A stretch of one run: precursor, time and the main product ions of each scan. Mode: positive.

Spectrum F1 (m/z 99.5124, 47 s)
97.0105 = 999
97.0288 = 955
88.0065 = 675
87.0027 = 502
89.0006 = 480
77.9994 = 333
88.0221 = 298
81.9264 = 284
79.0141 = 258
90.0076 = 258
78.9982 = 226
98.0038 = 195
96.0065 = 142

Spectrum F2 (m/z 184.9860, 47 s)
161.9698 = 999
143.9611 = 724
142.9683 = 667
117.9817 = 646
116.9712 = 464
181.9502 = 392
143.9987 = 385
175.0933 = 357
162.0065 = 350
99.9694 = 346
162.9736 = 300
179.9781 = 285
97.9716 = 268
106.9664 = 253
105.9428 = 250
163.9354 = 250
145.9584 = 239
118.9438 = 221

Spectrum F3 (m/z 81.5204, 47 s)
79.0169 = 999
79.1272 = 190

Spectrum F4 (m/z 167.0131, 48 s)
125.9863 = 999
143.9986 = 907
121.9785 = 434
162.0082 = 408
149.9685 = 401
119.9754 = 388
105.0300 = 381
116.9675 = 381
84.9607 = 368
124.0890 = 361
139.9817 = 348
98.9568 = 342
149.9900 = 329
80.9396 = 315
164.9988 = 296
125.0565 = 270
102.9721 = 263
130.0138 = 256

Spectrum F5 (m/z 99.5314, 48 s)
88.0204 = 999
79.0208 = 620
97.0273 = 484
97.9900 = 363

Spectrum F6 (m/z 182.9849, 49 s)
159.9695 = 999
141.9555 = 743
97.9689 = 630
158.9741 = 443
177.9796 = 421
118.9432 = 243
126.9445 = 243
146.9328 = 243
101.9517 = 239
173.0080 = 226
113.9627 = 209
159.0668 = 204
170.9977 = 195
178.9633 = 195
161.9433 = 191
164.9987 = 191
165.0907 = 191
160.9666 = 178

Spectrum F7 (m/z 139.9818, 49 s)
139.9802 = 999
98.9535 = 302
116.1003 = 232
116.9681 = 190
84.9611 = 186
137.0620 = 186
117.9651 = 182
121.9719 = 143
111.9647 = 139
82.0254 = 128

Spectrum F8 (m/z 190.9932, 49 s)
167.9774 = 999
149.9660 = 547
130.0851 = 469
143.9953 = 448
139.9813 = 415
125.9868 = 361
168.9758 = 290
130.1045 = 278
161.0211 = 270
166.9822 = 270
169.9697 = 253
178.1079 = 249
146.0257 = 236
151.0364 = 224
98.9567 = 220
84.9630 = 216
174.0058 = 216
168.0286 = 211

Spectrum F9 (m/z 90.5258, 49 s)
79.0174 = 999
88.0228 = 757
88.5180 = 201
82.1389 = 152

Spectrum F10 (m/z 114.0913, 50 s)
114.0923 = 999
84.9813 = 43

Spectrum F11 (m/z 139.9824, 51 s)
139.9826 = 999
116.9665 = 267
82.0283 = 218
109.0285 = 141
121.9733 = 132
98.9538 = 103
115.9676 = 94
84.9575 = 92
125.9653 = 90
126.9512 = 90
122.9708 = 43
108.9496 = 40

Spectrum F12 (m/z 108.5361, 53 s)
98.5095 = 999
97.5124 = 449
98.5304 = 426
86.0218 = 384
87.0075 = 367
106.5350 = 337
88.7258 = 124

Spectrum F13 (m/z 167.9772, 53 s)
167.9772 = 999
84.9607 = 629
139.9846 = 600
149.9437 = 456
151.0988 = 370
112.9916 = 327
162.0091 = 288
143.9954 = 283
126.9466 = 274
144.0117 = 269
149.9651 = 269
102.9700 = 240
98.9508 = 216
97.9861 = 207
85.9426 = 197
108.9417 = 197
105.9674 = 183
125.9856 = 183

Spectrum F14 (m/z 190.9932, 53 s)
167.9777 = 999
149.9659 = 407
130.0875 = 284
185.1303 = 248
161.0640 = 241
166.9722 = 199
181.0413 = 189
162.9874 = 182
148.0750 = 179
173.1205 = 179
139.9846 = 175
167.0379 = 175
190.9902 = 175
148.0943 = 172
168.0699 = 172
100.9944 = 169
175.0959 = 162
108.9413 = 152

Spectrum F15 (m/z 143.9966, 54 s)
143.9999 = 999
84.9602 = 979
125.9847 = 685
82.9717 = 411
111.0388 = 398
126.0232 = 398
79.0193 = 392
121.0426 = 372
102.9680 = 346
116.9610 = 313
121.9697 = 287
122.0180 = 268
128.9776 = 261
108.9869 = 255
79.0529 = 189

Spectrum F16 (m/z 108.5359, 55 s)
87.0038 = 999
106.0369 = 999
98.0215 = 968
88.0252 = 952
84.9556 = 859
86.0033 = 780

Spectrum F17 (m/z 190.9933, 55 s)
167.9770 = 999
139.9811 = 353
125.9867 = 305
168.9750 = 296
103.0043 = 219
131.0928 = 194
130.0865 = 188
136.9595 = 182
150.9972 = 182
98.9528 = 168
132.9753 = 165
123.9715 = 148
148.9749 = 148
166.9834 = 142
149.9694 = 134
98.9785 = 128
148.9496 = 128
144.9584 = 122

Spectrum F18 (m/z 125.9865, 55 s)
84.9588 = 999
107.0610 = 374

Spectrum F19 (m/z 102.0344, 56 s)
88.0238 = 999
97.0283 = 324
79.0183 = 287
84.9587 = 152
91.0252 = 102
98.0293 = 100
98.0569 = 56
100.0316 = 46
74.9860 = 42

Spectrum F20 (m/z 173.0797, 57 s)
173.0784 = 999
155.1067 = 370
84.9611 = 341
132.0052 = 341
150.0232 = 341
95.0853 = 335
131.9292 = 318
159.0092 = 306
136.9387 = 283
87.0428 = 277
109.0970 = 277
94.0721 = 271
114.0933 = 254
163.0153 = 254
104.0097 = 237
115.8991 = 69
135.9818 = 29

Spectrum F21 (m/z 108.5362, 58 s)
98.0196 = 999
87.0038 = 949
90.9457 = 749
97.0280 = 699
84.9612 = 583
103.8860 = 433
104.9201 = 83

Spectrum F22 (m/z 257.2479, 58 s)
179.9115 = 999
125.0987 = 864
151.1000 = 810
183.9066 = 810
85.1060 = 756
212.9322 = 742
89.0595 = 729
174.9986 = 729
245.8601 = 716
133.0854 = 689
176.0022 = 675
250.9363 = 675
133.0419 = 661
96.9595 = 648
229.9648 = 621
133.1015 = 608
188.0034 = 608
234.9634 = 608

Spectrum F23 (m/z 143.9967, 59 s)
84.9590 = 999
125.9891 = 700
125.0342 = 380
126.0523 = 364
142.0054 = 353
125.0943 = 304
126.9525 = 293
82.0146 = 282
122.0158 = 282
104.0076 = 277
111.0368 = 277
121.9675 = 212
143.9985 = 136

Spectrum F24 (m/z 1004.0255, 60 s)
943.9880 = 999
944.9924 = 535
733.9131 = 317
867.6478 = 254
488.6527 = 227
945.1080 = 223
809.4051 = 210
352.8407 = 201
857.8953 = 201
928.7802 = 192
930.8051 = 187
944.1609 = 187
895.6884 = 174
438.9011 = 170
921.9882 = 165
492.4706 = 161
547.8107 = 161
816.9398 = 161

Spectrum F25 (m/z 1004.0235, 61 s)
943.9915 = 999
638.0236 = 566
945.9847 = 488
842.0251 = 464
942.0728 = 433
677.9772 = 425
820.4556 = 409
946.1352 = 409
635.9612 = 385
507.9937 = 378
944.9909 = 362
761.9742 = 354
739.9310 = 346
439.4428 = 330
738.1689 = 330
749.7848 = 330
697.5344 = 322
945.0714 = 322

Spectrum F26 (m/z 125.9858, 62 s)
84.9610 = 999
111.0263 = 318
102.9680 = 294
78.0116 = 261
115.0297 = 243
115.0487 = 219
80.9915 = 149
116.9610 = 47

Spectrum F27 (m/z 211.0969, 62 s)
125.9845 = 999
149.0597 = 891
150.0630 = 658
130.0909 = 479
86.0956 = 473
175.0947 = 431
168.9505 = 401
198.0572 = 383
200.9975 = 371
105.0364 = 359
211.0951 = 335
193.1605 = 329
201.0736 = 329
143.9978 = 305
167.9765 = 305
195.1324 = 281
190.0041 = 275
194.9802 = 251

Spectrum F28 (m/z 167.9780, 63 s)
167.9774 = 999
128.0197 = 786
84.9597 = 692
149.9681 = 552
125.9845 = 448
139.0499 = 427
155.9850 = 395
105.9735 = 370
151.0950 = 323
131.9296 = 302
138.9843 = 297
143.9955 = 291
153.0466 = 286
117.9694 = 276
93.0682 = 265
126.9676 = 255
151.0314 = 255
88.9525 = 250

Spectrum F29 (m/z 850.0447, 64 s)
808.0027 = 999
246.9179 = 522
850.0477 = 440
675.9875 = 363
369.8846 = 291
675.2102 = 291
195.1051 = 272
247.9343 = 268
808.0648 = 259
175.9915 = 254
696.5421 = 254
337.0960 = 250
233.9799 = 236
229.9255 = 227
493.5123 = 209
530.1835 = 195
475.1016 = 191
297.9289 = 186

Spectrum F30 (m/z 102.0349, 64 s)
79.0175 = 999
88.0227 = 868
100.0319 = 201
89.0257 = 179
84.9622 = 162
99.0616 = 159
91.0234 = 156
97.0279 = 142
88.0622 = 65

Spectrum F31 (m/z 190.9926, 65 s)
167.9772 = 999
149.9693 = 820
179.9967 = 335
145.0207 = 302
149.9413 = 302
93.9275 = 298
138.9890 = 293
84.9587 = 270
106.0902 = 252
148.9763 = 247
166.9842 = 234
132.0827 = 229
155.9776 = 225
168.0131 = 225
151.0290 = 220
168.9769 = 220
105.0361 = 211
139.9811 = 211

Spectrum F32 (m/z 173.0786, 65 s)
132.0074 = 999
154.0690 = 754
155.1032 = 708
84.9556 = 608
114.0961 = 590
115.9590 = 581
149.8877 = 581
173.0805 = 563
144.9632 = 554
164.0373 = 509
87.0409 = 500
105.1401 = 490
131.9296 = 472
150.0094 = 418
120.9792 = 400
98.9567 = 381
126.0344 = 372
128.0265 = 336

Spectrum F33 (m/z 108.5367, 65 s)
97.0289 = 999
86.0052 = 939
87.0038 = 785
106.0513 = 690
84.9574 = 642
77.0191 = 571

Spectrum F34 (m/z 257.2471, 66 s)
257.2435 = 999
239.1514 = 940
206.0033 = 517
254.9360 = 466
205.0029 = 457
231.0302 = 457
133.0875 = 406
249.8538 = 381
195.9920 = 364
211.2064 = 339
204.9830 = 313
216.0476 = 262
217.9660 = 262
184.0848 = 229
198.9844 = 212
126.0835 = 127
239.1170 = 127

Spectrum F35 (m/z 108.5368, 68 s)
98.5112 = 999
97.5123 = 438
88.5068 = 355
97.9900 = 306
82.8848 = 41

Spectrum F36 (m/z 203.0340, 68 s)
143.9998 = 999
178.9977 = 853
184.0901 = 739
117.9888 = 718
144.9848 = 718
83.9762 = 677
188.1205 = 666
101.0543 = 624
162.9948 = 614
100.0773 = 583
171.9661 = 583
130.0911 = 572
140.9908 = 562
165.1519 = 552
197.0149 = 552
114.9719 = 510
166.9556 = 489
168.0208 = 489

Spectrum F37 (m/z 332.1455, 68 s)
149.0581 = 999
150.0617 = 328
227.1992 = 306
117.0728 = 288
314.1986 = 211
159.0091 = 204
297.2738 = 200
184.9030 = 193
165.0521 = 190
247.2429 = 186
89.0613 = 182
295.1932 = 171
265.0951 = 168
310.0294 = 164
102.9660 = 160
163.0584 = 160
234.9480 = 160
290.8811 = 160

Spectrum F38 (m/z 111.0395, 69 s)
99.0189 = 999
97.0285 = 809
88.0228 = 613
87.0056 = 529
79.0208 = 491
97.0436 = 465
106.0328 = 380
89.0181 = 354
100.0276 = 344
109.0341 = 291
94.0682 = 280
100.0543 = 270
96.0083 = 259
97.9978 = 217

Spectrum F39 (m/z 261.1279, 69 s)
237.1228 = 999
250.2342 = 967
231.0181 = 806
205.0512 = 741
239.0432 = 688
160.9832 = 666
187.0096 = 526
221.0027 = 526
162.0064 = 516
193.0002 = 494
143.9931 = 473
228.1141 = 462
221.0399 = 419
222.0384 = 408
236.9238 = 397
241.8795 = 376
203.0369 = 355
244.9348 = 226

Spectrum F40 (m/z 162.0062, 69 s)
139.9820 = 999
105.0334 = 637
138.9866 = 538
151.0656 = 432
92.8975 = 350
129.0407 = 350
143.9572 = 327
162.0069 = 315
139.0499 = 298
125.0964 = 286
80.9414 = 228
143.9929 = 222
138.0366 = 111

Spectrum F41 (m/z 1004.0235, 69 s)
943.9849 = 999
494.4047 = 271
816.1780 = 267
96.0044 = 258
106.0307 = 258
636.3168 = 229
456.8749 = 216
648.0053 = 203
754.4025 = 203
857.3300 = 203
813.8225 = 199
946.0734 = 199
941.4924 = 195
944.9864 = 195
619.5376 = 190
921.9934 = 190
564.3978 = 186
637.9127 = 186

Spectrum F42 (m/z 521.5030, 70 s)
507.4977 = 999
498.5289 = 519
339.9653 = 428
316.9109 = 422
475.8167 = 396
481.1965 = 389
509.5045 = 389
451.1728 = 376
475.7083 = 376
334.9893 = 337
423.1626 = 318
195.0134 = 311
395.4764 = 311
328.2336 = 305
337.0995 = 305
321.9282 = 298
459.8332 = 298
513.1731 = 298

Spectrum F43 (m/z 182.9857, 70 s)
141.9577 = 999
113.9678 = 890
159.9672 = 865
105.0361 = 604
155.1072 = 588
165.9782 = 571
140.9695 = 546
97.9925 = 520
97.9698 = 495
172.0938 = 462
165.0906 = 428
142.9546 = 420
163.0812 = 403
164.9629 = 403
177.9725 = 403
136.0744 = 378
136.9525 = 361
137.0223 = 353

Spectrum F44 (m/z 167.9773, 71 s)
167.9772 = 999
84.9619 = 632
144.9595 = 505
126.9533 = 383
139.0551 = 377
148.0555 = 361
93.0911 = 335
98.9764 = 335
128.9639 = 319
146.0423 = 308
163.0303 = 308
139.9835 = 292
146.0231 = 271
149.9668 = 266
136.0535 = 260
140.9836 = 255
125.9629 = 244
107.9726 = 213

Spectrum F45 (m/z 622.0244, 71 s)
622.0189 = 999
269.9368 = 380
377.1272 = 380
331.9624 = 366
366.1086 = 360
558.0062 = 353
442.7578 = 326
556.9172 = 326
477.9961 = 313
318.9279 = 293
297.0885 = 286
494.1084 = 280
535.4009 = 280
274.9314 = 266
373.9640 = 260
560.5452 = 260
539.9954 = 240
240.8293 = 226

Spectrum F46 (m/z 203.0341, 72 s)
143.9970 = 999
162.0043 = 971
188.0795 = 631
130.0908 = 622
179.1041 = 556
116.0039 = 519
84.9610 = 509
185.0408 = 490
97.9910 = 481
148.0942 = 481
114.0974 = 471
139.9798 = 434
165.0037 = 424
180.0206 = 396
125.0585 = 377
176.0125 = 377
87.0464 = 311
107.0424 = 254

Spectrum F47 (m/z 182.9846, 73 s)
97.9692 = 999
159.9707 = 694
141.9594 = 412
143.9619 = 398
84.9610 = 324
125.0630 = 319
85.0288 = 278
143.9941 = 278
142.9649 = 273
100.9343 = 264
125.0319 = 264
146.9375 = 254
177.9766 = 236
142.9831 = 227
131.9733 = 222
126.9690 = 199
159.9430 = 190
140.9624 = 185

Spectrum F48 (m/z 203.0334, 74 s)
143.9984 = 999
177.1379 = 356
203.0348 = 346
180.9769 = 317
151.0509 = 287
179.1148 = 287
162.0064 = 282
125.0897 = 272
177.9937 = 267
180.0153 = 262
184.9786 = 237
174.1158 = 232
163.0151 = 218
116.0017 = 178
189.1307 = 173
144.1050 = 99
116.0167 = 94
160.0612 = 84

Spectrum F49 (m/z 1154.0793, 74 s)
233.0798 = 999
542.5367 = 136
630.0131 = 112
369.4295 = 110
234.0863 = 109
789.9907 = 100
579.3453 = 89
1133.3063 = 89
186.9225 = 83
232.9712 = 81
495.2183 = 80
939.1815 = 80
801.3978 = 78
1062.9834 = 76
804.9588 = 71
776.7192 = 69
1000.1624 = 69
398.0147 = 67

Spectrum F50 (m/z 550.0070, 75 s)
233.0786 = 999
353.0048 = 784
470.9977 = 784
395.4882 = 634
526.9987 = 634
334.0402 = 612
503.3972 = 612
81.0326 = 601
527.9973 = 569
538.9677 = 569
113.9700 = 559
394.2950 = 559
519.0068 = 559
318.7682 = 537
391.0369 = 516
514.8634 = 516
337.1059 = 505
300.9184 = 494

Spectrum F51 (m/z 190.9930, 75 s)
149.9669 = 999
167.9781 = 868
130.0871 = 720
105.9611 = 696
143.9970 = 573
162.0104 = 565
136.9467 = 450
142.0622 = 450
148.9689 = 450
166.9787 = 442
164.9884 = 426
190.9963 = 426
119.9971 = 401
126.9511 = 393
139.9804 = 376
170.9585 = 352
168.0053 = 336
84.9611 = 327

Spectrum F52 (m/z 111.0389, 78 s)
88.0248 = 999
90.0113 = 623
107.0260 = 591
97.0286 = 576
109.0264 = 503
100.0176 = 488
99.0141 = 464
96.0083 = 368

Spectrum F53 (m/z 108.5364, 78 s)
96.0142 = 999
98.9587 = 873
98.0195 = 809
95.0309 = 797
97.9920 = 734
98.8539 = 114

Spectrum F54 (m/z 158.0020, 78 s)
106.9906 = 999
125.0386 = 689
116.9738 = 679
125.0030 = 611
147.0750 = 601
123.0523 = 582
87.0464 = 543
100.0733 = 504
133.9652 = 504
158.0004 = 456
123.0810 = 446
100.1071 = 369
96.9594 = 320
141.9627 = 262
117.0706 = 175

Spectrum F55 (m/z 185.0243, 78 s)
162.0045 = 999
125.9865 = 760
143.9978 = 626
153.0638 = 544
97.9900 = 440
180.0500 = 440
145.1212 = 432
95.9246 = 388
172.9870 = 380
145.9511 = 343
97.9683 = 328
160.9655 = 298
180.0127 = 298
179.9807 = 283
163.9405 = 231
163.1091 = 97

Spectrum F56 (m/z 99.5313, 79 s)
97.0296 = 999
88.0270 = 367
86.9796 = 332
98.0096 = 249
80.9902 = 233

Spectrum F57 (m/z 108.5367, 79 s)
98.5136 = 999
89.5084 = 651
88.5217 = 578
96.0083 = 522
108.5389 = 422
97.5103 = 403
97.7913 = 339
99.5311 = 138
88.7651 = 119

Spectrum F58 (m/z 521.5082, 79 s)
498.4896 = 999
498.9773 = 657
508.4773 = 619
366.9270 = 599
395.4803 = 561
507.5031 = 533
519.9783 = 533
168.9782 = 523
272.9308 = 514
367.2927 = 514
105.0340 = 504
369.9418 = 504
250.9108 = 485
300.9184 = 485
432.2122 = 485
89.0519 = 447
268.0456 = 447
398.8680 = 447

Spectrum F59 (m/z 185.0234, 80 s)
125.9838 = 999
162.0087 = 924
143.9947 = 859
101.0243 = 803
84.9593 = 663
163.1167 = 579
167.0146 = 579
168.9782 = 570
97.9899 = 523
93.0336 = 514
143.9715 = 504
98.9685 = 495
144.9914 = 495
123.1119 = 439
98.0588 = 430
161.9685 = 430
139.9633 = 420
167.9512 = 411

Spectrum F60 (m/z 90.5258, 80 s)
88.0219 = 999
79.0175 = 359
90.5270 = 331
83.0368 = 292
85.5191 = 264
79.5149 = 73
88.2283 = 56

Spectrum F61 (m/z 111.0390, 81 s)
88.0233 = 999
97.0274 = 979
99.0140 = 381
87.0033 = 366
79.0228 = 319
107.0260 = 263
91.0100 = 258
111.0409 = 258
100.0315 = 227
83.0459 = 88
100.9404 = 41

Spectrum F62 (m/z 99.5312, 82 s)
97.0290 = 999
88.0238 = 230

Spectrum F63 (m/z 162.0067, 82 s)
84.9585 = 999
139.9803 = 569
140.0010 = 496
126.9511 = 452
88.0808 = 438
144.9982 = 423
138.9889 = 335
143.9956 = 292
125.9875 = 248
137.9852 = 168

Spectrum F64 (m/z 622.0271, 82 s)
622.0266 = 999
488.3316 = 325
209.0075 = 307
331.9613 = 307
274.9281 = 280
385.2477 = 280
439.4675 = 280
531.9976 = 238
337.1214 = 234
579.6087 = 220
526.0620 = 215
149.0320 = 211
566.9559 = 206
589.0283 = 206
266.8167 = 202
254.0954 = 197
351.9447 = 197
440.7980 = 192

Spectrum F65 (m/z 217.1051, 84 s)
217.1061 = 999
109.1052 = 260
207.0604 = 240
97.0358 = 236
201.1187 = 230
172.0991 = 226
204.0560 = 223
176.9369 = 183
147.9878 = 176
155.1072 = 176
170.9768 = 166
174.9354 = 156
141.0451 = 146
191.0112 = 146
212.9523 = 143
151.9809 = 140
175.0353 = 137
194.9413 = 137

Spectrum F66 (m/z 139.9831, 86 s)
139.9819 = 999
82.0268 = 413
129.0746 = 202
97.9900 = 171
117.0405 = 166
97.0612 = 145
79.0193 = 140
99.9520 = 135
81.0720 = 127
124.8497 = 127
116.9674 = 125
121.9740 = 114
126.9646 = 109
98.9527 = 99
117.9651 = 93
102.9680 = 67

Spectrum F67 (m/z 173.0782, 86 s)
173.0795 = 999
150.9923 = 438
87.0464 = 417
86.9667 = 363
114.0958 = 356
150.0192 = 356
84.9629 = 342
95.0852 = 322
154.9513 = 315
161.9989 = 315
151.9344 = 267
144.0574 = 253
143.9953 = 246
97.0691 = 240
125.9852 = 240
135.0790 = 240
128.0152 = 233
155.1097 = 212

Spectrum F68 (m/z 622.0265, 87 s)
622.0316 = 999
337.2091 = 323
348.9933 = 323
455.8557 = 319
579.4556 = 300
247.9593 = 295
534.3620 = 295
480.7605 = 285
557.1661 = 271
515.9874 = 266
186.9579 = 257
311.9472 = 257
509.2399 = 257
254.0922 = 252
263.0531 = 247
266.9239 = 247
337.1032 = 247
347.9578 = 247

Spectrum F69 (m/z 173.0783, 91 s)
173.0793 = 999
132.0035 = 430
122.0180 = 256
137.0666 = 241
153.0491 = 241
116.0404 = 238
84.9611 = 219
134.9589 = 211
137.0922 = 204
110.0063 = 196
119.0842 = 189
102.9680 = 166
150.0094 = 147
131.9525 = 90
114.0890 = 83
143.9930 = 41

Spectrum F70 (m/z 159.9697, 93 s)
159.9680 = 999
141.9611 = 883
158.0429 = 358
141.0901 = 231
97.9686 = 205
118.9432 = 205
113.9616 = 200
143.9501 = 152
133.9745 = 126
154.0074 = 79

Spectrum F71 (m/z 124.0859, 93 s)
124.0858 = 999
88.0230 = 397
105.0280 = 364
91.0272 = 66

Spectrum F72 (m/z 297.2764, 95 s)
257.2480 = 999
89.0557 = 692
191.0938 = 653
179.9995 = 634
202.8906 = 596
123.0436 = 586
235.0701 = 557
279.2672 = 500
181.1590 = 490
270.2181 = 471
244.8790 = 451
256.0388 = 442
239.2320 = 432
229.0823 = 403
130.0841 = 394
173.0133 = 394
210.9033 = 394
256.9017 = 384

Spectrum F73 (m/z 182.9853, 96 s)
159.9703 = 999
141.9595 = 854
97.9679 = 683
113.9639 = 662
130.1385 = 341
160.9909 = 331
99.0399 = 311
167.9900 = 311
158.9712 = 291
173.0421 = 286
172.0653 = 281
153.0909 = 276
142.9729 = 266
124.0956 = 256
151.0340 = 251
163.0102 = 241
163.9941 = 236
117.9760 = 231

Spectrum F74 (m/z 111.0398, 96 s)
88.0220 = 999
87.0016 = 752
97.0275 = 641
109.0409 = 632
100.0318 = 623
79.0176 = 614
90.0020 = 513
91.0253 = 367
99.0102 = 211
98.9311 = 165

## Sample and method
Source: Homo sapiens
Instrument: maXis (Bruker Daltonics maXis series)
Preparation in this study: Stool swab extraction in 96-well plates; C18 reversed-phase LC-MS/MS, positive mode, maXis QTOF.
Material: human stool
Project: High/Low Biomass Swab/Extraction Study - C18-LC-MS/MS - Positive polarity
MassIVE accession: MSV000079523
